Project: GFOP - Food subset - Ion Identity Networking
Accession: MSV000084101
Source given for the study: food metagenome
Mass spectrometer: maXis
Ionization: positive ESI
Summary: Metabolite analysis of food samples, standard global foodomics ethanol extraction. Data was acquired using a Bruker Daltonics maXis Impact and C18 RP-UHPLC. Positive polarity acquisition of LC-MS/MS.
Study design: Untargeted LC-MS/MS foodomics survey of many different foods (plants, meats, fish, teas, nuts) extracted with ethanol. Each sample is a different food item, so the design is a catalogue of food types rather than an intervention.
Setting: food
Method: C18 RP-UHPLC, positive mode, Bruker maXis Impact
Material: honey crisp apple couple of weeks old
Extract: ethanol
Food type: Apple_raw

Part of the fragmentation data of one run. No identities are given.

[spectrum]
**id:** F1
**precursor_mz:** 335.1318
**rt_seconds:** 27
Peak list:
130.065(4)
132.045(6)
149.062(6)
203.059(10)
333.116(10)
335.132(100)

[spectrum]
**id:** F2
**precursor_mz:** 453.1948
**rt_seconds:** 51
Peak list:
123.044(8)
139.038(18)
140.042(3)
147.043(4)
165.057(3)
207.066(3)
291.085(5)
291.143(5)
453.194(100)

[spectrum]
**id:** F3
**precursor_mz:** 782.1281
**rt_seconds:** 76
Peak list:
144.081(100)
145.085(11)
161.107(24)
622.029(22)
623.031(4)

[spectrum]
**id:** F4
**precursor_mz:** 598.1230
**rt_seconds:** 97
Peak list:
127.039(42)
163.040(43)
247.063(52)
257.046(80)
275.057(50)
311.052(82)
323.044(26)
347.045(28)
357.031(40)
375.040(33)
409.095(45)
449.081(100)
465.054(58)
483.059(59)

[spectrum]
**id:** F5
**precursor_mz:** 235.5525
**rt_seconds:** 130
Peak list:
89.040(10)
117.034(23)
124.993(12)
135.045(53)
143.005(20)
145.031(13)
161.014(16)
163.039(100)
164.042(11)
167.003(10)
187.027(10)
203.024(13)
213.008(10)
231.020(14)

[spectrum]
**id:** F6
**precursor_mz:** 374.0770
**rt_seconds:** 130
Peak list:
117.034(6)
135.045(14)
145.028(13)
163.039(100)
164.043(8)
231.018(5)
255.019(6)
273.029(11)

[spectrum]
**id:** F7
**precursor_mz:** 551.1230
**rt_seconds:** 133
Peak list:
135.043(4)
145.027(5)
163.039(100)
164.042(8)
195.088(19)
249.030(5)
273.025(4)
393.050(5)
405.074(4)
411.062(13)
429.072(18)

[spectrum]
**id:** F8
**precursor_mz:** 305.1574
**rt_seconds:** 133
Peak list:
123.046(3)
130.064(10)
132.045(6)
146.059(2)
157.077(11)
158.060(13)
163.040(5)
175.087(10)
201.061(2)
305.157(100)

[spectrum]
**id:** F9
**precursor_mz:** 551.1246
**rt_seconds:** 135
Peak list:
145.033(4)
163.039(100)
164.044(8)
195.088(12)
273.027(9)
393.051(5)
411.059(16)
429.076(12)

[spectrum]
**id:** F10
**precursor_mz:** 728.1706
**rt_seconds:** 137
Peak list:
163.040(37)
164.042(4)
355.102(5)
377.085(100)
378.088(15)
622.031(4)

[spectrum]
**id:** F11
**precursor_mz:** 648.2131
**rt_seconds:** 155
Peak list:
133.064(4)
155.045(5)
191.070(13)
335.109(54)
336.110(10)
337.126(100)
338.130(11)
341.098(13)
358.129(38)
359.129(5)

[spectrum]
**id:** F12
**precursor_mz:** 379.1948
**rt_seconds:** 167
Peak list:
147.046(4)
377.178(18)
379.194(100)

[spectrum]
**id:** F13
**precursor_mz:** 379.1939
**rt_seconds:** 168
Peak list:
377.181(15)
379.194(100)

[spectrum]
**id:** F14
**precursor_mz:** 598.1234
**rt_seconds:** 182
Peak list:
127.041(28)
139.040(36)
163.036(27)
257.045(100)
275.056(26)
287.056(24)
311.054(34)
357.029(41)
365.058(23)
375.039(54)
409.092(49)
449.084(75)
465.052(39)
483.057(61)

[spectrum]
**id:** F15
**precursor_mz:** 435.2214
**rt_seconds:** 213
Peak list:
123.042(6)
133.103(4)
139.039(16)
151.040(4)
231.053(3)
303.091(6)
435.221(100)

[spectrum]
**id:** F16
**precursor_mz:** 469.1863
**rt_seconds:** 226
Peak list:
191.081(5)
303.050(53)
304.054(100)
305.055(23)

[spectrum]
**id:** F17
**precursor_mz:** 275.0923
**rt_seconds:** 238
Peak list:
105.047(4)
107.049(100)
108.053(4)
151.043(9)
169.052(14)
198.019(5)

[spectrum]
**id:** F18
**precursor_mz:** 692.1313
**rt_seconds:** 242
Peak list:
85.027(11)
89.063(12)
129.053(11)
133.087(35)
177.111(14)
303.051(79)
304.055(16)
377.026(38)
395.028(40)
396.035(12)
643.036(15)
661.054(100)
662.053(29)
679.415(11)

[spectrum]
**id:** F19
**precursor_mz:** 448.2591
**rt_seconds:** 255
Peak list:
163.111(4)
289.139(8)
302.048(4)
303.048(12)
317.066(100)
318.066(10)

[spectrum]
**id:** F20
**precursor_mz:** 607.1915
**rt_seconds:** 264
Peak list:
123.041(11)
147.040(5)
153.056(4)
165.054(88)
166.058(8)
170.096(6)
207.065(5)
273.123(17)
291.096(5)
299.097(7)
317.104(100)
318.108(17)

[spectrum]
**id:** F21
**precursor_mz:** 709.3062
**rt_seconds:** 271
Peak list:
355.129(8)
367.130(16)
474.170(5)
488.182(6)
492.212(4)
520.208(100)
521.211(29)
522.213(6)
552.234(41)
553.241(17)
627.246(7)

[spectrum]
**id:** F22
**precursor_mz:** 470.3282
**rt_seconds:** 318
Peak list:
324.270(13)
325.276(4)
470.327(100)

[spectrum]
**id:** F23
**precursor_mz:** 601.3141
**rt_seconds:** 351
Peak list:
109.102(7)
123.120(5)
135.115(6)
151.115(8)
181.123(7)
215.181(16)
233.192(23)
234.190(6)
251.201(100)
252.208(17)
269.212(20)
577.361(7)
581.673(7)

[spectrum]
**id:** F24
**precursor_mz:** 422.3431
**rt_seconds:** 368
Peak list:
422.341(100)

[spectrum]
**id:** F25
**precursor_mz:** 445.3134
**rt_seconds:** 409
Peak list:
119.088(5)
224.203(28)
445.316(100)

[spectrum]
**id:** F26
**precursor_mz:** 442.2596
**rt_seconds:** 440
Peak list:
119.085(13)
135.079(5)
440.353(100)

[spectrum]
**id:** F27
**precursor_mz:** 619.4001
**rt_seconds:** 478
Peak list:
147.045(7)
331.954(9)
351.961(8)
393.971(21)
413.979(12)
415.972(13)
437.342(6)
455.988(15)
457.983(7)
475.994(19)
477.992(39)
540.008(100)
541.006(8)
558.019(39)

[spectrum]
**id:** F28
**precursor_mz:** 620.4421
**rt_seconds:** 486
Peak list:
289.945(5)
331.955(10)
351.960(7)
393.971(20)
413.979(14)
415.973(16)
455.988(18)
457.989(5)
475.994(21)
477.991(35)
540.008(100)
541.008(10)
558.017(38)
620.445(91)

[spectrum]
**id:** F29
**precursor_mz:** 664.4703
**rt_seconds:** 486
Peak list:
622.028(30)
623.031(3)
662.448(3)
664.470(100)

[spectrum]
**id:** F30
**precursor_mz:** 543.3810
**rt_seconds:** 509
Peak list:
89.061(43)
133.086(100)
177.115(33)
239.146(8)
283.176(11)
327.203(56)
328.207(19)
447.294(5)
